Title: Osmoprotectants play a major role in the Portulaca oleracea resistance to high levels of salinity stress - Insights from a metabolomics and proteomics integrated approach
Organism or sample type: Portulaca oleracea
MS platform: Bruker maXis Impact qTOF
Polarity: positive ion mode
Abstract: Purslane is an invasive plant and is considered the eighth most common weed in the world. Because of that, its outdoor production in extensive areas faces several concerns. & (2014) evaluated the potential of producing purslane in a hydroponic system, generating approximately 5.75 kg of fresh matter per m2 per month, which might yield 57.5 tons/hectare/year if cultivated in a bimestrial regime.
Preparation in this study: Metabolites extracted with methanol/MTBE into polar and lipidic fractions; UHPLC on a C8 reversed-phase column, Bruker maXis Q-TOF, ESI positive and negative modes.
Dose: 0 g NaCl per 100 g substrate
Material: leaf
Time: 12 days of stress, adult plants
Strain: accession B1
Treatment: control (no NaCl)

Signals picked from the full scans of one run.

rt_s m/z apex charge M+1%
53 160.0 1.5e3 - -
53 179.0 3.0e3 - -
53 304.1 2.5e3 - -
54 119.1 1.6e3 - -
54 192.1 2.7e3 - -
55 106.0 2.4e3 - -
55 343.1 1.6e3 - -
55 314.1 2.9e3 - -
56 336.1 2.0e3 - -
56 416.9 2.0e3 - -
56 232.0 1.9e3 - -
57 243.0 3.0e3 - -
58 253.1 2.4e3 - -
58 120.1 2.4e3 - -
59 291.0 1.1e3 - -
59 223.1 2.7e3 - -
59 91.0 1.6e3 - -
59 220.0 1.5e3 - -
59 103.1 2.7e3 - -
60 294.0 2.4e3 - -
60 113.0 1.9e3 - -
60 332.0 1.6e3 - -
60 252.0 1.1e3 - -
60 338.0 2.3e3 - -
60 217.1 2.1e3 - -
60 212.1 2.4e3 - -
60 512.0 1.9e3 - -
61 115.0 2.8e3 - -
61 271.1 2.9e3 - -
61 444.0 2.8e3 - -
61 223.1 2.1e3 - -
61 385.1 1.6e3 - -
61 259.1 2.0e3 - -
62 233.1 2.5e3 - -
62 141.1 2.3e3 - -
62 260.2 1.3e3 - -
63 210.1 2.4e3 - -
64 220.0 1.4e3 - -
66 262.0 1.9e3 - -
67 350.0 1.4e3 - -
70 225.1 1.9e3 - -
70 143.0 1.8e3 - -
71 405.0 2.8e3 - -
71 272.1 2.0e3 - -
71 285.2 1.5e3 - -
71 302.1 2.1e3 - -
72 157.0 1.8e3 - -
72 315.1 1.6e3 - -
72 97.0 3.1e3 - -
72 85.0 2.5e3 - -
72 193.0 2.2e3 - -
72 783.2 1.5e3 - -
72 180.1 2.6e3 - -
72 259.1 2.5e3 - -
72 307.1 2.5e3 - -
72 113.1 1.9e3 - -
72 381.1 1.5e3 - -
72 441.1 1.4e3 - -
73 738.2 2.1e3 - -
73 175.0 2.2e3 - -
73 285.3 1.4e3 - -
73 343.1 2.3e3 - -
74 142.0 1.8e3 - -
76 119.1 1.3e3 - -
76 210.1 1.6e3 - -
77 262.0 1.3e3 - -
81 180.1 2.3e3 - -
81 381.1 1.4e3 - -
82 127.0 1.8e3 - -
82 289.1 1.5e3 - -
85 307.0 1.9e3 - -
85 291.0 1.5e3 - -
86 206.0 1.7e3 - -
87 293.0 2.4e3 - -
87 119.1 1.9e3 - -
88 107.0 1.4e3 - -
88 340.1 2.8e3 - -
89 129.0 2.9e3 - -
89 438.0 1.9e3 - -
89 336.0 2.1e3 - -
89 380.0 1.5e3 - -
91 147.0 1.6e3 - -
93 527.2 2.0e3 - -
97 177.0 2.6e3 - -
99 265.1 1.9e3 - -
99 210.1 1.5e3 - -
100 95.0 1.6e3 - -
100 119.1 1.4e3 - -
101 175.0 1.4e3 - -
101 194.1 1.8e3 - -
102 142.0 1.4e3 - -
103 163.1 2.4e3 - -
104 662.2 2.6e3 - -
105 225.1 1.3e3 - -
107 189.0 2.1e3 - -
107 164.1 1.6e3 - -
108 142.0 1.5e3 - -
110 119.1 1.5e3 - -
115 285.3 1.2e3 - -
117 103.1 2.2e3 - -
